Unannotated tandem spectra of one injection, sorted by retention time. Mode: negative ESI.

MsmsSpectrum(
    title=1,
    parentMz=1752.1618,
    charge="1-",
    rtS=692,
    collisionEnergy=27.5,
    moz=np.array([136.823,149.788,182.283,299.418,324.375,338.493,454.444,580.752,591.335,620.611,634.959,717.563,1126.746,1237.490,1312.591,1464.925,1669.402]),
    rel_int=np.array([41,41,46,49,59,57,67,57,63,63,66,69,84,71,73,100,81])
)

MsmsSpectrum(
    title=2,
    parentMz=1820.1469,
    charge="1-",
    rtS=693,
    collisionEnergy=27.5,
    moz=np.array([366.667,386.576,401.490,757.794,1804.132]),
    rel_int=np.array([57,62,62,69,100])
)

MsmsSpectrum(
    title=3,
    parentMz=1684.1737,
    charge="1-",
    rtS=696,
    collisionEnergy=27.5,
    moz=np.array([120.302,134.658,155.106,188.087,214.253,329.681,483.302,612.259,725.581,1158.149]),
    rel_int=np.array([47,59,56,80,77,82,86,89,95,100])
)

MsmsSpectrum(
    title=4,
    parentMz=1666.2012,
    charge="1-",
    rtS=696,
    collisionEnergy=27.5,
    moz=np.array([139.662,180.266,235.550,279.233,279.258,281.249,283.264,285.260,329.249,508.346,571.705,656.444,770.577,820.592,850.804,1203.875,1433.054,1489.015]),
    rel_int=np.array([5,6,8,100,9,9,67,11,67,14,11,9,24,24,12,11,11,11])
)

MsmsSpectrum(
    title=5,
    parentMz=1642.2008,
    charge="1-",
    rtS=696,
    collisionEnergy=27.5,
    moz=np.array([119.333,130.531,134.718,192.281,265.370,279.233,283.264,305.250,306.250,308.263,330.017,350.981,485.135,637.151,738.003,804.999]),
    rel_int=np.array([11,14,14,18,20,100,48,71,20,20,20,19,25,27,25,27])
)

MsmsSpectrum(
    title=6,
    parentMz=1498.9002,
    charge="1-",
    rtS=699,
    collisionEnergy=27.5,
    moz=np.array([123.151,158.047,306.082,412.360,1191.801,1406.574,1498.894]),
    rel_int=np.array([21,23,88,29,48,28,100])
)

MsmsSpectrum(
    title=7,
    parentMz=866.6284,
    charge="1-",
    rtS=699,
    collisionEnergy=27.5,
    moz=np.array([91.972,91.978,331.265,474.336,492.347,806.614]),
    rel_int=np.array([5,7,100,6,11,8])
)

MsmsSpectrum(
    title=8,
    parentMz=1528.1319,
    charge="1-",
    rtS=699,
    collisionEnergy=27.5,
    moz=np.array([279.233,283.265,894.651]),
    rel_int=np.array([100,29,9])
)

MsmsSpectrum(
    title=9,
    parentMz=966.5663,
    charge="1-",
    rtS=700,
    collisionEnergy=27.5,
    moz=np.array([91.973,112.987,332.765,615.071,655.730]),
    rel_int=np.array([100,75,28,32,30])
)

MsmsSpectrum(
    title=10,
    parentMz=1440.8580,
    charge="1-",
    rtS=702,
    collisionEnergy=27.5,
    moz=np.array([131.007,206.905,242.170,306.084,648.013,688.846,758.779,928.146,1440.839]),
    rel_int=np.array([27,38,30,83,34,31,42,32,100])
)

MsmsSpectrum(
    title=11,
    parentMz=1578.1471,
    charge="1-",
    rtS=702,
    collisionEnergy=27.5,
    moz=np.array([193.541,279.233,280.238,283.265,284.267,330.022,439.251,480.309,497.656,728.354,742.540,743.559,745.331,952.478]),
    rel_int=np.array([4,100,21,40,8,5,5,6,6,6,9,8,6,7])
)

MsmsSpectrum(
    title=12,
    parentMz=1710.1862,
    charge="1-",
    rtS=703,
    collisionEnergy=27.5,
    moz=np.array([126.124,128.818,134.691,178.080,188.343,190.321,256.302,280.569,353.895,363.611]),
    rel_int=np.array([59,53,53,73,59,69,71,78,100,87])
)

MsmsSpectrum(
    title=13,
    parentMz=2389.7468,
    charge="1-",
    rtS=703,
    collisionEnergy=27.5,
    moz=np.array([173.465,279.234,280.235,283.266,386.531,472.498,626.173,742.545,918.811,961.052,968.713,1619.290]),
    rel_int=np.array([8,100,14,42,11,12,12,19,14,11,16,17])
)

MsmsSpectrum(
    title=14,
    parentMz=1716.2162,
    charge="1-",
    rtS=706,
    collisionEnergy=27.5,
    moz=np.array([212.541,231.214,276.134,283.265,284.268,285.259,286.261,329.249,330.252,336.928,390.342,481.555,508.337,568.614,820.589,821.585,920.497,1612.842]),
    rel_int=np.array([4,5,5,52,6,16,5,100,25,6,6,7,11,7,26,14,7,9])
)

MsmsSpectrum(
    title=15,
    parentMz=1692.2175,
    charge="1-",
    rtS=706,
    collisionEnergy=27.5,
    moz=np.array([168.044,283.265,284.268,285.259,286.262,305.249,306.252,329.249,330.252,508.341,509.347,796.589,797.599,820.584,821.592]),
    rel_int=np.array([5,72,14,15,5,100,22,68,17,14,5,29,12,17,11])
)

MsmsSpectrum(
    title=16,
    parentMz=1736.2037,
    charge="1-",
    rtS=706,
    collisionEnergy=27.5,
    moz=np.array([123.973,159.645,222.497,265.710,283.263,305.248,312.390,370.170,398.628,491.069,549.756,722.064,1010.307,1316.103,1494.687,1713.067]),
    rel_int=np.array([13,14,21,17,25,100,18,24,22,25,21,23,28,24,30,30])
)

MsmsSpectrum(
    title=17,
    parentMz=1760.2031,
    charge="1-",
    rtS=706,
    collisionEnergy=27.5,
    moz=np.array([126.839,146.402,165.074,205.189,283.264,329.252,353.592,604.775,898.854,961.464,1184.850]),
    rel_int=np.array([50,55,53,58,91,96,67,76,79,100,83])
)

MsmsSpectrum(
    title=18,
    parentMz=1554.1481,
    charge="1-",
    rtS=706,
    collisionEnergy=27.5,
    moz=np.array([248.174,279.233,283.264,321.981,480.316,574.150,742.539,758.027]),
    rel_int=np.array([4,100,31,4,5,4,15,5])
)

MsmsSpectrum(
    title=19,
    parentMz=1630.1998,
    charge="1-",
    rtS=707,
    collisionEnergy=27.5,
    moz=np.array([267.233,269.249,281.248,283.265,284.267,305.250,306.253,320.705,325.353,456.927,582.984,650.547,758.576,796.590,797.583,1325.847,1326.171,1432.888]),
    rel_int=np.array([17,14,55,43,15,100,30,12,12,14,16,13,21,19,15,20,16,15])
)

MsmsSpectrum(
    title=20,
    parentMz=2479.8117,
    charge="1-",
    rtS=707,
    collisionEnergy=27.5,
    moz=np.array([249.566,279.235,283.265,305.217,305.249,306.254,326.443,490.508,607.479,796.593,797.585]),
    rel_int=np.array([5,7,34,4,100,7,6,6,7,44,12])
)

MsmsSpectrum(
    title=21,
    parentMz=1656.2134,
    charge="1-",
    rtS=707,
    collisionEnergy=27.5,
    moz=np.array([150.290,157.400,173.186,173.885,175.984,190.480,237.554,271.251,281.249,283.263,318.775,336.958,473.668]),
    rel_int=np.array([47,45,45,49,50,46,57,60,77,100,64,71,85])
)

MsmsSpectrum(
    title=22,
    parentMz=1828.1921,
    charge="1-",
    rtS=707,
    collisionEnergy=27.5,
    moz=np.array([126.195,147.023,162.246,194.589,199.420,242.935,248.968,280.342,328.416,330.259,383.004,728.606,1088.356]),
    rel_int=np.array([47,53,60,55,68,70,66,64,82,79,82,100,89])
)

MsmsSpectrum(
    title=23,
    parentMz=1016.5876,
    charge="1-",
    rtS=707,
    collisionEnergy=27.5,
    moz=np.array([91.973,91.979,112.987,179.185,271.731,283.847,347.972,354.424,481.960,687.098]),
    rel_int=np.array([33,27,100,11,13,13,15,13,14,15])
)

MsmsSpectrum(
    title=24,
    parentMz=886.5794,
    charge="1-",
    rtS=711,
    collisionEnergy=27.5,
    moz=np.array([66.959,75.009,91.978,112.987,190.819,425.208,548.306,632.683,771.326]),
    rel_int=np.array([13,19,50,100,16,19,18,19,18])
)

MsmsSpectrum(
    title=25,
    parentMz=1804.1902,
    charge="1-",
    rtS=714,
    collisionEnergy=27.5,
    moz=np.array([144.737,146.357,146.844,160.598,168.446,180.972,218.732,249.948,347.288,370.874,426.949,490.151,786.504,990.352,1154.869,1403.525]),
    rel_int=np.array([36,35,37,44,47,59,58,59,52,57,72,73,73,79,82,100])
)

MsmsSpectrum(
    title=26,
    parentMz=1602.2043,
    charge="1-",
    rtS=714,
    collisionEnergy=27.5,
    moz=np.array([120.528,143.862,158.945,255.234,283.264,305.248,730.572,796.108,796.579,1043.586]),
    rel_int=np.array([7,10,10,80,33,100,32,17,28,22])
)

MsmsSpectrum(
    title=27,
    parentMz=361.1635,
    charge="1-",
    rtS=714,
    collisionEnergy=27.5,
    moz=np.array([91.974,91.979,99.086,149.961,220.148,221.155,236.106,293.175,322.127]),
    rel_int=np.array([16,10,6,7,8,67,100,19,7])
)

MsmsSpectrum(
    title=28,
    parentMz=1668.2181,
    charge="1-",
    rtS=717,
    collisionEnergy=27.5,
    moz=np.array([283.265,284.269,305.249,306.252,508.344,796.588,797.589]),
    rel_int=np.array([34,7,100,22,5,23,12])
)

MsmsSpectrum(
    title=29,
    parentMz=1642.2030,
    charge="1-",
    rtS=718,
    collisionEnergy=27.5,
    moz=np.array([115.593,137.514,153.916,179.113,182.111,219.062,274.467,279.233,283.265,284.269,305.249,306.254,414.572,797.595]),
    rel_int=np.array([12,13,14,15,15,18,22,91,76,22,100,34,24,43])
)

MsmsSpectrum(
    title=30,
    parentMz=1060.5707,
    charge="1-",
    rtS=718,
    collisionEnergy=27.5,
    moz=np.array([82.011,91.974,99.135,112.987,180.974,346.962,425.365,561.470]),
    rel_int=np.array([5,25,6,100,11,7,7,8])
)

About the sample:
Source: Mus musculus
MS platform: Thermo Q Exactive Orbitrap
Material: blood plasma
Medium: linoleic acid-enriched diet
Treatment: dimethyl fumarate
Sample: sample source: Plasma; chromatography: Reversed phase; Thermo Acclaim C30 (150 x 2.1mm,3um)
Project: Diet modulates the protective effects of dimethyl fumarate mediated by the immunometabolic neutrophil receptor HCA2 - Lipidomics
